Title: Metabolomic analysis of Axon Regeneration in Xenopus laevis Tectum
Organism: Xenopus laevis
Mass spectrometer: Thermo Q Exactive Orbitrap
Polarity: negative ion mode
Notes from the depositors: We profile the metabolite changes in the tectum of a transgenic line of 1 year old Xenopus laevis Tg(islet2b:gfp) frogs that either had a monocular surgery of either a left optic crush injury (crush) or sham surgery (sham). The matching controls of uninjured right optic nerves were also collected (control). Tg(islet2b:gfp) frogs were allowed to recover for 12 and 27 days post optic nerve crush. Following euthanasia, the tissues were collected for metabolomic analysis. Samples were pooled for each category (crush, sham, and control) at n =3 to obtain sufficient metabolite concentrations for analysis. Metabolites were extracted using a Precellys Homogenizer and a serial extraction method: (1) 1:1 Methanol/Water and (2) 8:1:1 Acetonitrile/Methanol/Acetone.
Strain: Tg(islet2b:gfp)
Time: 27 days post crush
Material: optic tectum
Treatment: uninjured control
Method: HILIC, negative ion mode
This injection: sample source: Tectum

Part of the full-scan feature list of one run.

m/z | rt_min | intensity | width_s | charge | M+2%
258.0466 | 0.05 | 4.0e4 | 4 | - | -
300.0968 | 0.05 | 3.0e4 | 4 | - | -
181.8601 | 0.05 | 2.9e4 | 5 | - | -
181.8368 | 0.05 | 2.8e4 | 7 | - | -
190.0035 | 0.05 | 2.7e4 | 4 | - | -
262.9762 | 0.05 | 2.5e4 | 6 | - | -
87.7296 | 0.05 | 2.2e4 | 5 | - | -
222.0801 | 0.05 | 2.2e4 | 5 | - | -
161.8490 | 0.05 | 2.0e4 | 4 | - | -
225.8971 | 0.05 | 2.0e4 | 4 | - | -
108.9345 | 0.05 | 1.9e4 | 5 | - | -
209.0613 | 0.05 | 1.8e4 | 4 | - | -
87.7293 | 0.05 | 1.7e4 | 4 | - | -
445.6755 | 0.05 | 1.7e4 | 7 | - | -
179.8632 | 0.05 | 1.7e4 | 5 | - | -
471.7096 | 0.05 | 1.5e4 | 7 | - | -
210.8837 | 0.05 | 1.3e4 | 6 | - | -
87.7277 | 0.05 | 1.2e4 | 5 | - | -
336.0781 | 0.06 | 5.8e4 | 4 | - | -
224.9826 | 0.06 | 5.0e4 | 5 | - | -
84.9894 | 0.06 | 4.4e4 | 4 | - | -
148.9517 | 0.06 | 4.3e4 | 5 | - | -
208.9875 | 0.06 | 2.6e4 | 4 | - | -
87.7310 | 0.06 | 1.2e4 | 5 | - | -
135.0190 | 0.06 | 1.2e4 | 6 | - | -
137.0080 | 0.15 | 2.6e4 | 6 | - | -
93.0067 | 0.15 | 2.1e4 | 6 | - | -
180.8990 | 0.17 | 5.4e4 | 4 | - | -
305.9634 | 0.17 | 4.7e4 | 4 | - | -
170.8701 | 0.17 | 4.2e4 | 4 | - | -
180.9725 | 0.17 | 4.0e4 | 4 | - | -
307.9608 | 0.17 | 3.9e4 | 4 | - | -
116.9274 | 0.17 | 3.8e4 | 4 | - | -
158.8459 | 0.17 | 3.6e4 | 4 | - | -
128.9586 | 0.17 | 3.3e4 | 5 | - | -
159.8686 | 0.17 | 2.9e4 | 3 | - | -
259.8164 | 0.17 | 2.9e4 | 4 | - | -
248.9605 | 0.17 | 2.8e4 | 4 | - | -
443.6785 | 0.17 | 2.8e4 | 4 | - | -
173.0843 | 0.17 | 2.4e4 | 3 | - | -
146.9377 | 0.17 | 2.0e4 | 4 | - | -
129.9748 | 0.17 | 1.6e4 | 4 | - | -
222.0801 | 0.17 | 1.3e4 | 4 | - | -
250.1118 | 0.17 | 1.3e4 | 4 | - | -
172.0907 | 0.17 | 7.6e3 | 15 | - | -
126.9348 | 0.17 | 6.6e3 | 6 | - | -
243.7551 | 0.17 | 5.9e3 | 25 | - | -
178.9766 | 0.19 | 7.3e4 | 5 | - | -
189.8920 | 0.19 | 6.9e3 | 8 | - | -
199.9207 | 0.19 | 4.3e3 | 5 | - | -
87.7295 | 0.19 | 4.2e3 | 16 | - | -
68.9944 | 0.26 | 4.2e4 | 10 | - | -
105.9593 | 0.26 | 4.1e4 | 10 | - | -
439.6845 | 0.26 | 2.7e4 | 4 | - | -
441.6816 | 0.26 | 2.0e4 | 4 | - | -
443.6787 | 0.26 | 1.5e4 | 4 | - | -
180.8779 | 0.26 | 6.5e3 | 13 | - | -
436.0716 | 0.26 | 6.4e3 | 10 | - | -
159.8860 | 0.26 | 4.8e3 | 35 | - | -
245.9887 | 0.26 | 4.3e3 | 21 | - | -
224.8032 | 0.27 | 7.5e3 | 5 | - | -
248.9733 | 0.27 | 3.6e3 | 16 | - | -
132.8630 | 0.31 | 4.9e3 | 23 | - | -
275.8243 | 0.31 | 3.3e3 | 8 | - | -
789.5568 | 0.32 | 6.5e3 | 8 | - | -
118.0135 | 0.32 | 4.3e3 | 5 | - | -
92.9268 | 0.32 | 4.3e3 | 9 | - | -
87.7274 | 0.32 | 4.2e3 | 15 | - | -
87.7338 | 0.32 | 4.0e3 | 8 | - | -
87.7320 | 0.32 | 3.4e3 | 19 | - | -
305.9635 | 0.36 | 7.0e4 | 12 | 1 | 84
255.8222 | 0.36 | 6.3e4 | 8 | - | -
180.9725 | 0.36 | 6.1e4 | 6 | - | -
172.8672 | 0.36 | 5.9e4 | 4 | - | -
186.1031 | 0.36 | 5.3e4 | 7 | 1 | -
158.8459 | 0.36 | 5.0e4 | 5 | - | -
257.8193 | 0.36 | 4.9e4 | 8 | - | -
128.9585 | 0.36 | 4.9e4 | 5 | - | -
248.9606 | 0.36 | 4.4e4 | 4 | - | -
142.8957 | 0.36 | 4.4e4 | 9 | - | -
209.8334 | 0.36 | 4.3e4 | 6 | - | -
123.9010 | 0.36 | 3.9e4 | 7 | - | -
148.0065 | 0.36 | 3.8e4 | 12 | - | -
146.9377 | 0.36 | 3.7e4 | 4 | - | -
135.9700 | 0.36 | 3.5e4 | 8 | - | -
196.8109 | 0.36 | 3.5e4 | 7 | - | -
256.0496 | 0.36 | 3.3e4 | 12 | - | -
219.0966 | 0.36 | 3.1e4 | 14 | - | -
182.8961 | 0.36 | 3.1e4 | 4 | - | -
178.8148 | 0.36 | 3.0e4 | 6 | - | -
129.9748 | 0.36 | 2.4e4 | 5 | - | -
173.0844 | 0.36 | 2.4e4 | 6 | - | -
189.9311 | 0.36 | 2.3e4 | 4 | - | -
309.9586 | 0.36 | 2.2e4 | 7 | - | -
200.8050 | 0.36 | 2.2e4 | 7 | - | -
227.7936 | 0.36 | 2.2e4 | 6 | - | -
116.9274 | 0.36 | 2.2e4 | 6 | - | -
231.9315 | 0.36 | 2.1e4 | 6 | - | -
224.8033 | 0.36 | 2.1e4 | 7 | - | -
235.9260 | 0.36 | 2.1e4 | 6 | - | -
176.8167 | 0.36 | 1.8e4 | 7 | - | -
316.9481 | 0.36 | 1.7e4 | 5 | - | -
191.8546 | 0.36 | 1.7e4 | 5 | - | -
126.8800 | 0.36 | 1.6e4 | 6 | - | -
125.8992 | 0.36 | 1.5e4 | 6 | - | -
336.8592 | 0.36 | 1.4e4 | 4 | - | -
185.8652 | 0.36 | 1.3e4 | 6 | - | -
326.8303 | 0.36 | 1.3e4 | 6 | - | -
215.8682 | 0.36 | 1.3e4 | 6 | - | -
325.1847 | 0.36 | 1.3e4 | 4 | - | -
188.9326 | 0.36 | 1.3e4 | 8 | - | -
196.9465 | 0.36 | 1.3e4 | 7 | - | -
128.8771 | 0.36 | 1.3e4 | 6 | - | -
248.8870 | 0.36 | 1.2e4 | 5 | - | -
258.9160 | 0.36 | 1.2e4 | 7 | - | -
214.8796 | 0.36 | 1.2e4 | 5 | - | -
197.8022 | 0.36 | 1.1e4 | 5 | - | -
264.9347 | 0.36 | 1.1e4 | 5 | - | -
332.9223 | 0.36 | 1.1e4 | 5 | - | -
258.0467 | 0.36 | 1.1e4 | 13 | - | -
316.8014 | 0.36 | 1.1e4 | 6 | - | -
203.8440 | 0.36 | 1.0e4 | 6 | - | -
226.8012 | 0.36 | 9.1e3 | 7 | - | -
265.8512 | 0.36 | 8.9e3 | 6 | - | -
263.1152 | 0.36 | 8.0e3 | 6 | - | -
119.9459 | 0.36 | 7.8e3 | 8 | - | -
230.7662 | 0.36 | 7.8e3 | 8 | - | -
238.8582 | 0.36 | 7.8e3 | 7 | - | -
163.8461 | 0.36 | 7.6e3 | 7 | - | -
174.8642 | 0.36 | 7.4e3 | 6 | - | -
311.1691 | 0.36 | 7.3e3 | 5 | - | -
141.8671 | 0.36 | 7.0e3 | 8 | - | -
146.9651 | 0.36 | 6.9e3 | 6 | - | -
306.7727 | 0.36 | 6.9e3 | 4 | - | -
277.1308 | 0.36 | 6.7e3 | 12 | - | -
339.2002 | 0.36 | 6.6e3 | 6 | - | -
232.7638 | 0.36 | 6.4e3 | 16 | - | -
238.0930 | 0.36 | 6.3e3 | 9 | - | -
225.8972 | 0.36 | 6.1e3 | 5 | - | -
159.8593 | 0.36 | 5.8e3 | 6 | - | -
171.8703 | 0.36 | 5.7e3 | 9 | - | -
194.9238 | 0.36 | 5.4e3 | 6 | - | -
273.8274 | 0.36 | 5.0e3 | 10 | - | -
311.9558 | 0.36 | 4.3e3 | 8 | - | -
181.8994 | 0.36 | 4.2e3 | 20 | - | -
179.8397 | 0.36 | 3.8e3 | 16 | - | -
259.8164 | 0.38 | 1.5e4 | 8 | - | -
156.0559 | 0.38 | 1.2e4 | 7 | - | -
179.9021 | 0.38 | 9.5e3 | 7 | - | -
102.9556 | 0.38 | 9.5e3 | 12 | - | -
384.9358 | 0.38 | 9.0e3 | 5 | - | -
219.0903 | 0.38 | 4.5e3 | 24 | - | -
264.1356 | 0.38 | 4.5e3 | 8 | - | -
156.8766 | 0.38 | 4.0e3 | 22 | - | -
107.9551 | 0.39 | 3.3e3 | 31 | - | -
469.7129 | 0.41 | 5.2e3 | 25 | - | -
346.1868 | 0.41 | 4.5e3 | 5 | - | -
113.0016 | 0.41 | 4.2e3 | 28 | - | -
353.0762 | 0.43 | 3.9e3 | 26 | - | -
305.9634 | 0.48 | 6.4e4 | 4 | - | -
307.9609 | 0.48 | 6.1e4 | 4 | - | -
170.8701 | 0.48 | 6.0e4 | 4 | - | -
255.8222 | 0.48 | 5.5e4 | 4 | - | -
157.8703 | 0.48 | 5.3e4 | 15 | - | -
180.9724 | 0.48 | 5.2e4 | 4 | - | -
257.8193 | 0.48 | 5.0e4 | 4 | - | -
128.9585 | 0.48 | 5.0e4 | 4 | - | -
142.8957 | 0.48 | 4.9e4 | 8 | - | -
158.8459 | 0.48 | 4.7e4 | 4 | - | -
105.9593 | 0.48 | 4.3e4 | 17 | - | -
107.9927 | 0.48 | 4.1e4 | 4 | - | -
172.8671 | 0.48 | 3.8e4 | 4 | - | -
256.0496 | 0.48 | 3.7e4 | 16 | - | -
138.0046 | 0.48 | 3.3e4 | 8 | - | -
248.9605 | 0.48 | 3.1e4 | 4 | - | -
82.9529 | 0.48 | 2.8e4 | 6 | - | -
135.9700 | 0.48 | 2.8e4 | 9 | - | -
178.8148 | 0.48 | 2.7e4 | 4 | - | -
316.9481 | 0.48 | 2.4e4 | 4 | - | -
173.0843 | 0.48 | 2.4e4 | 3 | - | -
309.9586 | 0.48 | 2.3e4 | 4 | - | -
146.9377 | 0.48 | 2.3e4 | 6 | - | -
383.1574 | 0.48 | 1.9e4 | 4 | - | -
224.8033 | 0.48 | 1.9e4 | 6 | - | -
211.0647 | 0.48 | 1.9e4 | 15 | - | -
235.9259 | 0.48 | 1.7e4 | 6 | - | -
258.0467 | 0.48 | 1.3e4 | 6 | - | -
172.0912 | 0.48 | 1.3e4 | 19 | - | -
250.1117 | 0.48 | 1.2e4 | 16 | - | -
125.8980 | 0.48 | 1.2e4 | 4 | - | -
126.8799 | 0.48 | 1.1e4 | 4 | - | -
179.8632 | 0.48 | 1.1e4 | 16 | - | -
161.8491 | 0.48 | 1.1e4 | 9 | - | -
244.8068 | 0.48 | 1.0e4 | 22 | - | -
179.9021 | 0.48 | 8.6e3 | 4 | - | -
169.8733 | 0.48 | 8.0e3 | 4 | - | -
249.0994 | 0.48 | 7.8e3 | 12 | - | -
215.1379 | 0.48 | 7.2e3 | 15 | - | -
197.8893 | 0.48 | 7.1e3 | 18 | - | -
306.7726 | 0.48 | 5.4e3 | 10 | - | -
